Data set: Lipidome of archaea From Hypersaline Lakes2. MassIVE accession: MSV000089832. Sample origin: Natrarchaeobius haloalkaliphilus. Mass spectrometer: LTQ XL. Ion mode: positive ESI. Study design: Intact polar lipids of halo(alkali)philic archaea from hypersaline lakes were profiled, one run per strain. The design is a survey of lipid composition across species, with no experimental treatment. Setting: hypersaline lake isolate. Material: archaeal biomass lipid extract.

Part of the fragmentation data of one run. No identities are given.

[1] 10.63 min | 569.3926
strong (>30%): 550.5391 551.4868 552.4681 553.3753
medium (5-30%): 327.2581 371.2764 443.4907 508.3284 509.3076 522.5724 532.5718 533.4218 549.5073 567.4293

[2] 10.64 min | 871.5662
strong (>30%): 215.1595 429.3096 443.4184 657.5548 785.5107 786.6514
medium (5-30%): 430.3616 444.4514 557.4578 571.4882 643.4821 658.5305 835.6075 853.5896

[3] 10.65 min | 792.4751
strong (>30%): 326.9012 431.1797 498.8833 517.2672 584.9802 670.9728 689.1841 757.4857 775.1992
medium (5-30%): 240.9617 345.2464 412.9636 603.2482 776.2111

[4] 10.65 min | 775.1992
strong (>30%): 413.0812 431.1177 498.9890 517.1609 584.9335 603.3207 670.4293 671.0903 689.2524 756.9559
medium (5-30%): 327.0931 345.2748 412.2521 672.1285

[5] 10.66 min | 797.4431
strong (>30%): 711.4933 797.4354
medium (5-30%): 453.2368 454.2673 539.2988 540.3538 625.3008 626.3667 712.4324
weak (<5%): 281.1905 367.2117 713.5208 778.4622 795.5635

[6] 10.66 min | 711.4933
strong (>30%): 453.2202 539.3859 625.4085
medium (5-30%): 281.0839 367.2670 454.3524 540.3941 626.3716 627.5264
weak (<5%): 541.5046

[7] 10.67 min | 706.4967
strong (>30%): 671.5746 672.5206
medium (5-30%): 689.3327
weak (<5%): 690.3927

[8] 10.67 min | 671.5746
strong (>30%): 229.1899 439.3996 443.4045 457.4146 525.4039 653.4478
medium (5-30%): 297.2544 339.3050 444.4743 458.4737 567.4335 571.3786 585.3983 635.5471

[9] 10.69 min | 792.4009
strong (>30%): 326.9842 431.2369 499.0297 517.2048 585.0509 671.0438 689.1902 757.7071 775.1812 776.3276
medium (5-30%): 240.9850 413.0070 603.2254 756.9746

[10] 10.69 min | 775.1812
strong (>30%): 326.8879 431.3222 498.8671 517.2447 584.9957 603.3463 670.8651 689.2422 757.1183
medium (5-30%): 240.8869 345.2416 412.4835 413.0854 584.3209

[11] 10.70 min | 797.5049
strong (>30%): 453.3115 539.3177 625.3588 711.3582 712.4537
medium (5-30%): 281.2731 367.3010 454.2333 540.3144 626.3915 713.4559 760.5764 778.2792 795.6398

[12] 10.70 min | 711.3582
strong (>30%): 367.1255 453.2973 539.2867 625.3941
medium (5-30%): 368.1835 369.0577 454.1421 540.2933 541.5248 626.3843
weak (<5%): 281.0491

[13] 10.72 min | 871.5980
strong (>30%): 215.2698 429.3400 443.4031 657.5351 785.5555
medium (5-30%): 430.4187 444.4444 511.4010 557.4141 571.3987 643.5214 658.5900 786.5480 853.7214

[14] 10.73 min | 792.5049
strong (>30%): 326.9730 412.8647 431.2804 498.8758 517.2485 584.8880 670.9690 689.2368 757.4034 775.2770 776.2468
medium (5-30%): 240.9863 345.1606 603.2109

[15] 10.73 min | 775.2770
strong (>30%): 431.3939 498.7726 517.2620 585.1089 603.3224 670.9981 689.3212
medium (5-30%): 240.9664 326.9934 345.1611 412.9833 584.2554 670.3544 757.0208

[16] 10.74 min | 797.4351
strong (>30%): 453.2339 539.3503 625.3369 711.4200 712.4439
medium (5-30%): 281.2401 367.1849 454.3325 540.3090 626.3907 692.2481 777.6299 778.2770 795.5511

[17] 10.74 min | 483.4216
strong (>30%): 465.4676 466.4218
medium (5-30%): 283.2985 463.4873 464.8451 467.4933 481.3952

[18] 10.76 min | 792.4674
strong (>30%): 326.8800 431.1346 499.0576 517.1804 585.0252 671.0474 689.1959 757.5860 775.1990
medium (5-30%): 345.1996 412.8657 603.2208 756.7664 776.3366

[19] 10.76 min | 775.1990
strong (>30%): 431.1099 498.4365 499.1159 517.1197 584.9755 603.3365 671.0110 689.2454 756.8674
medium (5-30%): 326.9200 345.1101 412.3300 413.1901 670.2551

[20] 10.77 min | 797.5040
strong (>30%): 453.2087 539.3217 625.3378 711.3747 712.4744
medium (5-30%): 281.2546 367.3124 368.3157 454.2936 540.3247 626.3795 778.1435 779.1429 795.6392

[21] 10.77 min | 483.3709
strong (>30%): 465.4701 466.4597
medium (5-30%): 283.3172 464.6690 467.4295 481.4202
weak (<5%): 337.2556 447.3534 463.4124

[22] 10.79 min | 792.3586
strong (>30%): 412.9016 431.1316 498.9322 517.1262 585.1084 671.0973 689.2549 757.7363 775.1978
medium (5-30%): 327.0314 345.2115 603.2183 756.8911 776.3335

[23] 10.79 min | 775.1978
strong (>30%): 498.8655 517.2455 584.8563 603.2917 670.8839 689.3625 756.9615
medium (5-30%): 240.8268 327.0590 345.3812 412.8274 431.3481 497.9072 672.0012

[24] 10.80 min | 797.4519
strong (>30%): 453.3287 539.3727 625.3164 711.3250 712.3515
medium (5-30%): 367.3099 368.4419 454.3380 540.3849 626.3420 760.8435 763.4739 778.3914 795.6036

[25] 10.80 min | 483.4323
strong (>30%): 464.8476 465.4890
medium (5-30%): 466.4710 467.3942 481.4282
weak (<5%): 383.2917 422.3871 423.4083 447.3460 449.4391

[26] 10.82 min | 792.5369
strong (>30%): 431.2047 498.8281 517.2362 585.0391 671.1362 689.1481 757.4584 775.2504
medium (5-30%): 240.9812 327.0190 345.2488 412.8508 603.2319 776.1740

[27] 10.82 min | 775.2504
strong (>30%): 431.3160 498.8310 517.2944 584.9346 603.2170 671.1967 689.2394 757.1547
medium (5-30%): 241.0939 326.6594 345.1771 413.3448 584.2385 670.4627

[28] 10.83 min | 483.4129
strong (>30%): 465.3040
medium (5-30%): 466.3702 467.4299 481.3941
weak (<5%): 463.7299

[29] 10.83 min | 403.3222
strong (>30%): 236.2694 237.2709 383.3162 384.4357 385.2871 386.3910
medium (5-30%): 274.8655 341.0477 343.2230 349.3091 358.4445 367.4381 388.3365 401.4204

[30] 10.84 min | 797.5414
strong (>30%): 453.2046 539.2809 625.3947 711.4725 712.4529
medium (5-30%): 367.3445 368.3372 454.2814 540.3607 626.3976 763.6993 777.7148 778.4394 795.6047

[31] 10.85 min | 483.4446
strong (>30%): 465.3804 466.3470
medium (5-30%): 283.3290 463.3654 467.4402
weak (<5%): 423.3385 481.4506

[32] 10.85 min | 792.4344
strong (>30%): 326.9773 412.8645 431.2280 498.9161 517.2139 585.0429 671.1281 689.1568 757.5303 775.1010 776.1824
medium (5-30%): 345.2837 603.2274 690.3010

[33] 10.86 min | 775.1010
strong (>30%): 327.0219 431.2711 498.8104 517.2261 585.0921 603.2989 670.3367 670.9732 689.2493 757.0643
medium (5-30%): 240.9727 345.0866 412.9099 755.2108

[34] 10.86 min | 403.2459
strong (>30%): 236.2568 237.2391 383.4021 385.3352
medium (5-30%): 238.1938 329.2449 340.8691 342.2286 343.1429 367.4192 384.3310 386.4580 388.1064 401.4228

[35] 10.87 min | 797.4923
strong (>30%): 453.3299 539.3382 625.3912 711.4431 712.3788
medium (5-30%): 367.2587 454.3910 540.3602 626.5781 761.6280 763.5672 778.4086 779.5032 795.6392

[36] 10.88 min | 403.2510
strong (>30%): 236.1901 237.2704 383.3114 385.4336
medium (5-30%): 201.2108 341.1725 342.1696 343.3747 384.4072 386.4502 387.7223 388.3955 389.1560 401.4062

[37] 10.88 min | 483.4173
strong (>30%): 465.4011 466.5132
medium (5-30%): 463.2857 464.4846 467.5068 481.3532

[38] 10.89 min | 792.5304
strong (>30%): 412.8202 431.2239 498.8065 517.2630 585.0654 671.0131 689.1642 757.4938 775.1782 776.1575
medium (5-30%): 240.9839 327.0565 407.4170 603.2083

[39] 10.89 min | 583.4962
strong (>30%): 564.4342 565.4850
medium (5-30%): 546.5100 566.4096
weak (<5%): 505.5155 567.4802

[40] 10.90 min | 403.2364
strong (>30%): 236.2401 237.2074 383.3695 384.3390 385.2677
medium (5-30%): 151.0871 257.2218 341.1222 368.3366 369.3814 373.0859 386.2680 388.3806 401.4230

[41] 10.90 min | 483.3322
strong (>30%): 465.4256
medium (5-30%): 283.3306 463.3210 464.4827 466.4423 467.4880 481.4614
weak (<5%): 421.3974 447.4118

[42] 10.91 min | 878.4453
strong (>30%): 240.8931 327.0237 345.1880 412.9264 431.1176 499.0930 517.1956 585.0250 603.1860 671.0507 689.2754 757.0366 775.2999 861.2290

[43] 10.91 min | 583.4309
strong (>30%): 564.4897 565.6378
medium (5-30%): 546.5393 563.4580 566.6341
weak (<5%): 567.5043 581.5191

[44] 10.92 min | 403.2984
strong (>30%): 237.2931 383.4044 385.4615
medium (5-30%): 147.1818 257.3195 269.1437 341.2959 358.4333 359.3419 366.4300 367.3781 387.1620 388.1906 401.3400

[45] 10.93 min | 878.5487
strong (>30%): 241.0305 326.9001 345.2197 412.9229 431.1837 498.9229 517.2682 584.8675 603.2523 671.1758 689.1833 756.9164 775.2549 861.1865

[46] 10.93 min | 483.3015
strong (>30%): 465.4529
medium (5-30%): 283.1953 463.3988 464.8061 466.4057 467.3340 481.4152

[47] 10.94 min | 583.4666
strong (>30%): 564.4550 565.4261
medium (5-30%): 546.5995 566.4292
weak (<5%): 505.4483 547.6088 567.4561 581.5832

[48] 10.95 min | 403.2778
strong (>30%): 237.2831 383.3831 384.6627 385.3632
medium (5-30%): 238.2202 329.2343 340.9776 342.2091 343.2995 355.2431 358.4262 365.4344 386.3546 388.2793

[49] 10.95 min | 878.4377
strong (>30%): 240.9703 327.0235 413.1682 431.1503 498.9997 517.1669 584.9490 603.2559 670.9755 689.2204 757.0966 775.2144 843.0622 861.2729

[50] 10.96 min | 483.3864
strong (>30%): 465.3687 466.4656
medium (5-30%): 463.3296 467.4780 481.4683
weak (<5%): 423.3680 447.4649

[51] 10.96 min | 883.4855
strong (>30%): 453.2654 539.2488 625.3323 711.3682 797.3896 798.5976
medium (5-30%): 367.1963 454.2752 540.3011 626.3262 712.4655 863.3911 864.2854 865.3082

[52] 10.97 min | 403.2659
strong (>30%): 236.2835 237.2281 383.3481 385.3425
medium (5-30%): 238.2950 255.2565 340.9395 343.3236 355.4095 365.3455 366.3936 386.3050 388.3322 401.4229

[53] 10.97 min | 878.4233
strong (>30%): 241.0028 326.9642 412.7670 431.2295 498.9264 517.1752 584.9272 603.2340 670.9826 689.2708 757.0500 775.2017 861.1638
medium (5-30%): 345.2012

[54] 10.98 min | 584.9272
strong (>30%): 326.7197 412.9973 498.5232 499.1454
medium (5-30%): 405.7684
weak (<5%): 327.3412

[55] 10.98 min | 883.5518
strong (>30%): 453.2759 539.4296 625.4207 711.4583 797.4073 798.4704
medium (5-30%): 367.3003 454.3636 540.4059 626.3793 712.4316 799.4774 847.2033 864.2234

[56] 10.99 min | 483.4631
strong (>30%): 465.3375 466.3836
medium (5-30%): 283.3235 463.3345 464.3339 467.5067 481.4726

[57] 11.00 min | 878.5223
strong (>30%): 240.9543 326.9974 412.8519 431.1482 498.9443 517.1873 585.0342 603.1813 671.0767 689.1744 756.9554 775.3023 861.2295 862.2770

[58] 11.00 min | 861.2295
strong (>30%): 498.8057 517.2242 585.0187 603.3246 671.0475 757.1356 775.2712
medium (5-30%): 345.1706 412.1233 431.0975 585.9881 689.1678 756.4186 843.2546

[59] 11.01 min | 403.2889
strong (>30%): 236.2759 237.2379 367.0974 383.2879 385.3716
medium (5-30%): 151.1200 341.0918 360.0539 365.3775 369.4442 384.4449 386.3245 388.3675 401.4339

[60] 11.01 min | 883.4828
strong (>30%): 453.3513 539.3062 625.3248 711.4316 797.4813 798.4631
medium (5-30%): 281.2377 367.2424 454.2962 540.3441 626.3740 712.4011 863.0220 864.3149

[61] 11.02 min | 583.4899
strong (>30%): 564.5058 565.4313
medium (5-30%): 505.3484 546.6150 563.4394 566.5280 581.5071
weak (<5%): 371.3649 521.2133 545.6882 547.4534 549.2724 567.4835

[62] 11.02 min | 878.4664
strong (>30%): 241.0102 327.0477 345.0998 412.9758 431.1635 499.0086 517.1432 584.9820 603.2088 671.0399 689.3027 756.9571 775.2612 861.1756

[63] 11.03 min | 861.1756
strong (>30%): 498.9625 517.1786 584.8888 603.2396 671.1461 756.6492 775.2186
medium (5-30%): 431.0973 670.5118 671.9666 689.3045 757.4455 775.8349 843.2954

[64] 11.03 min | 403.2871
strong (>30%): 236.2081 237.2299 367.4440 383.4699 385.3692 388.2712 401.3308
medium (5-30%): 238.2414 311.2499 341.0904 342.2220 358.3816 365.2271 386.3247

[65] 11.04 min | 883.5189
strong (>30%): 453.2885 539.3719 625.3812 711.3704 797.3705 798.4715
medium (5-30%): 367.2951 540.3696 626.4361 712.4016 799.5764 863.2178 864.1978 865.2617

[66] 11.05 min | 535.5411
strong (>30%): 177.1537 283.2722 341.3122
medium (5-30%): 195.1515 221.2102 265.2741 284.3275 297.3654 342.4237 385.3682 386.3955 447.4880 491.5831
weak (<5%): 448.4993

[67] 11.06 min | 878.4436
strong (>30%): 240.9722 326.9280 345.1790 412.8176 431.1977 498.9418 517.2486 585.0278 603.1325 671.0350 757.0671 775.2115 861.1848 862.3217

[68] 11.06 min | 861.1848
strong (>30%): 498.8205 517.2037 584.8970 603.2921 671.1340 757.2006 775.1232 842.8152
medium (5-30%): 241.0255 327.0874 431.2396 670.3745 689.1709 756.5277

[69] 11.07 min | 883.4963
strong (>30%): 453.3270 539.3218 625.3127 711.3867 797.3922 798.5292
medium (5-30%): 540.2997 586.0498 626.2711 673.1743 712.4907 799.6035 863.2869 864.2659

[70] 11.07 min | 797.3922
strong (>30%): 453.3696 539.4258 625.3669 711.3902
medium (5-30%): 367.2757 368.3348 454.5004 499.9217 540.4380 626.3696 627.4457
weak (<5%): 607.4686 786.3583

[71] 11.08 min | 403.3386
strong (>30%): 385.3988
medium (5-30%): 151.1771 287.2309 311.1468 339.3175 341.3494 349.4303 358.4133 361.1574 365.4312 366.2542 386.1624 388.3016 401.3843

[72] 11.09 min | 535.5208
strong (>30%): 133.1304 177.0945 283.2079 341.2938
medium (5-30%): 221.1714 265.3157 284.2393 297.3405 342.3355 385.3037 386.4381 447.4096 448.4788 491.4360

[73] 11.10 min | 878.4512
strong (>30%): 240.9715 326.8940 345.1791 412.9782 431.2659 498.9008 517.1920 584.9636 603.1459 671.0869 689.2162 757.2105 775.1763 861.2397

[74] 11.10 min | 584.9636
strong (>30%): 326.9392 413.1516 499.0141
medium (5-30%): 155.1441 411.8478 498.3664 517.3375
weak (<5%): 328.1844

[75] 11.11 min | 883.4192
strong (>30%): 453.2914 539.3441 625.3454 711.4728 797.4608 798.4042 863.0864
medium (5-30%): 367.1680 540.3474 586.1780 626.4249 672.9946 712.4547 864.2700

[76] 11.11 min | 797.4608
strong (>30%): 453.3239 539.3698 625.4691 711.4221
medium (5-30%): 281.1494 540.1618 541.3480 626.4137 627.5735 688.9578 712.4023
weak (<5%): 367.2674

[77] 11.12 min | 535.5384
strong (>30%): 133.1170 177.2267 283.2818 341.3271
medium (5-30%): 221.1207 265.2392 284.2575 342.3650 385.3148 386.3203 447.4756 491.4174 492.3701
weak (<5%): 448.4553

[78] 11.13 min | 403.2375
strong (>30%): 236.1425 383.4500 384.3681 385.4532
medium (5-30%): 151.1653 329.3242 341.2578 343.2972 356.2820 358.3616 359.4422 365.3522 386.3880 401.3924

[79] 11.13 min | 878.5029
strong (>30%): 240.9986 326.9007 431.2075 498.8709 517.2267 584.9114 603.2928 671.0250 689.1215 757.1647 775.1627 843.1965 861.1860 862.2575

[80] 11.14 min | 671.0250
strong (>30%): 326.9193 413.1841 498.5359 584.9025
medium (5-30%): 155.1544 326.0834 411.8499 499.1923 517.4694
weak (<5%): 240.8260

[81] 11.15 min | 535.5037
strong (>30%): 133.0662 177.1058 283.2538 341.3215
medium (5-30%): 221.1513 265.2091 297.2712 342.3156 385.3712 386.3195 447.4992 491.5575
weak (<5%): 448.4453 492.4171

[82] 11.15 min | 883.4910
strong (>30%): 453.2806 539.3602 625.4211 711.3568 797.4539 798.4445
medium (5-30%): 454.2946 540.4650 626.3541 673.1201 712.5020 799.4860 863.1898 864.3157

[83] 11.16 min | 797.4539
strong (>30%): 453.2466 539.3461 625.2891 626.3466 711.4997 712.5477
medium (5-30%): 281.2923 368.2422 454.1085 540.5223 713.5643

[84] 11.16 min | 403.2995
strong (>30%): 237.2512 383.4384 385.2581 401.3198
medium (5-30%): 151.1738 217.0056 236.2752 340.9503 365.3343 366.3352 367.3120 386.1733 387.3912 388.3884

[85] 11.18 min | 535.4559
strong (>30%): 133.1028 283.2773 341.3594
medium (5-30%): 195.2391 221.2322 265.1305 284.2462 385.3200 386.2962 447.5003 491.4710
weak (<5%): 239.2831 492.5509

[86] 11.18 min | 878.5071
strong (>30%): 240.9060 326.9357 345.1950 412.9441 431.1638 498.9106 517.1575 585.0411 603.1868 671.0913 689.1837 756.9755 775.2039 861.1844

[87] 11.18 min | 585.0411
strong (>30%): 498.8364
medium (5-30%): 326.3769 327.1971 413.1698 414.0557 495.7484

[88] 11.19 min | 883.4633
strong (>30%): 453.2639 539.2333 625.3154 711.3680 797.4720 798.5114 863.2234
medium (5-30%): 540.2739 586.2401 626.4147 672.9349 712.4245 758.9467 777.3571

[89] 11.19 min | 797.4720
strong (>30%): 453.2444 539.3662 625.5120 711.3845 712.2888
medium (5-30%): 281.2279 367.3641 454.4988 455.3175 540.4252 626.5757
weak (<5%): 713.5766

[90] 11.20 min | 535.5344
strong (>30%): 133.1134 177.2234 283.2357 341.2789
medium (5-30%): 221.2530 265.2112 284.2408 297.3681 342.3794 385.2542 386.4044 447.4757 448.5268 491.4719

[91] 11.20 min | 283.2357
strong (>30%): 89.0842 133.1007 177.1761
medium (5-30%): 178.2281 221.1070 265.1043
weak (<5%): 134.0683
